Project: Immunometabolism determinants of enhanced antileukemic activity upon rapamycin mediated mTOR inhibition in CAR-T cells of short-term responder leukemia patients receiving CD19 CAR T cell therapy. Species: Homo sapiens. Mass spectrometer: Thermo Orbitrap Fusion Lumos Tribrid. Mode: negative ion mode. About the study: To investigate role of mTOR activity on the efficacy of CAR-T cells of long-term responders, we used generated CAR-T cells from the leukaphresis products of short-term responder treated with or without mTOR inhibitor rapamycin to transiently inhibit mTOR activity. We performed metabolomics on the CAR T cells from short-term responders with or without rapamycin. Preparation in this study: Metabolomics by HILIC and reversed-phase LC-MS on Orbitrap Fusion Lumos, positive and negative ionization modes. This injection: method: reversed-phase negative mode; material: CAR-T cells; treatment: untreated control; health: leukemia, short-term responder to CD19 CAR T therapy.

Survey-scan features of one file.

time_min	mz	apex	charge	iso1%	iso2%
17.88	163.9288	7.4e4	-	-	-
17.89	242.8874	4.7e5	-	-	-
17.89	207.9186	2.8e5	-	-	-
17.89	129.9758	2.1e5	-	-	-
17.89	191.9463	2.1e5	-	-	-
17.89	224.9088	1.8e5	-	-	-
17.89	244.8845	1.6e5	-	-	-
17.89	197.8522	1.5e5	-	-	-
17.89	226.9093	1.0e5	-	-	-
17.90	234.8558	2.8e5	-	-	-
17.90	259.8775	2.5e5	-	-	-
17.90	269.9063	1.9e5	-	-	-
17.90	224.9214	1.3e5	-	-	-
17.90	240.9024	1.0e5	-	-	-
17.90	369.8438	9.7e4	-	-	-
17.90	437.8314	6.7e4	-	-	-
17.91	232.8588	4.3e5	-	-	-
17.91	245.8948	4.1e5	-	-	-
17.91	212.9108	1.4e5	-	-	-
17.91	261.8745	8.5e4	-	-	-
17.91	320.9038	7.7e4	-	-	-
17.92	246.8642	8.1e4	-	-	-
17.92	116.9216	7.1e4	-	-	-
17.93	165.8945	2.0e5	-	-	-
17.93	145.9238	1.1e5	-	-	-
17.93	229.9014	8.9e4	-	-	-
17.93	174.9264	8.4e4	-	-	-
17.94	163.8975	5.7e5	-	-	-
17.94	119.9075	5.1e5	-	-	-
17.94	140.9863	1.7e5	-	-	-
17.94	121.9046	1.5e5	-	-	-
17.94	378.7785	9.5e4	-	-	-
17.94	311.8336	8.8e4	-	-	-
17.94	164.8975	6.9e4	-	-	-
17.95	125.8732	7.1e5	-	-	-
17.95	155.8658	2.1e5	-	-	-
17.95	406.0538	2.0e5	1	22	34
17.95	262.8512	1.1e5	1	27	-
17.95	185.0126	8.3e4	-	-	-
17.96	162.8392	5.5e5	-	-	-
17.96	153.8687	3.6e5	-	-	-
17.96	161.8500	3.5e5	-	-	-
17.96	174.8873	2.1e5	-	-	-
17.96	246.8865	9.6e4	-	-	-
17.96	258.8190	7.2e4	-	-	-
17.96	301.8048	7.1e4	-	-	-
17.97	193.8158	4.7e5	-	-	-
17.97	163.8470	3.4e5	-	-	-
17.97	277.7701	3.3e5	1	13	90
17.97	259.8162	3.2e5	-	-	-
17.97	243.7906	2.8e5	-	-	-
17.97	179.8411	2.4e5	-	-	-
17.97	203.8444	2.3e5	-	-	-
17.97	196.8115	1.8e5	-	-	-
17.97	211.8308	1.5e5	-	-	-
17.97	165.8440	1.0e5	-	-	-
17.97	203.7991	8.6e4	-	-	-
17.97	129.8673	7.4e4	-	-	-
17.97	256.8221	7.3e4	-	-	-
17.97	253.8269	6.8e4	-	-	-
17.97	176.8844	6.7e4	-	-	-
17.98	241.7936	4.7e5	-	-	-
17.98	256.8464	3.2e5	-	-	-
17.98	217.8540	2.5e5	-	-	-
17.98	136.8918	2.5e5	-	-	-
17.98	251.8223	2.2e5	-	-	-
17.98	181.8378	1.7e5	-	-	-
17.98	341.7190	1.6e5	1	25	57
17.98	214.8593	1.4e5	-	-	-
17.98	177.8450	1.3e5	-	-	-
17.98	281.7642	1.1e5	-	-	-
17.98	119.9470	1.1e5	-	-	-
17.98	316.7791	1.1e5	-	-	-
17.98	218.8526	8.2e4	-	-	-
17.98	118.9268	5.5e5	-	-	-
17.98	157.8631	5.2e5	-	-	-
17.98	201.9061	4.2e5	-	-	-
17.98	297.7335	3.4e5	1	13	49
17.98	159.8602	3.1e5	-	-	-
17.98	295.7365	2.8e5	1	13	-
17.98	164.8362	1.9e5	-	-	-
17.98	199.8507	1.3e5	-	-	-
17.98	290.8539	1.2e5	-	-	-
17.98	287.7759	9.3e4	-	-	-
17.98	200.8589	8.9e4	-	-	-
17.98	253.8194	7.4e4	-	-	-
17.99	100.9337	6.9e5	-	-	-
17.99	161.9137	5.8e5	-	-	-
17.99	132.9235	4.1e5	-	-	-
17.99	273.8272	3.7e5	-	-	-
17.99	275.8241	3.5e5	-	-	-
17.99	404.0568	2.4e5	1	18	-
17.99	278.8410	1.5e5	-	-	-
17.99	329.8385	1.3e5	-	-	-
17.99	184.9160	1.2e5	-	-	-
17.99	277.8211	1.2e5	-	-	-
17.99	268.8124	1.0e5	-	-	-
17.99	101.9338	1.0e5	-	-	-
17.99	135.8948	9.4e4	-	-	-
17.99	259.8560	8.9e4	-	-	-
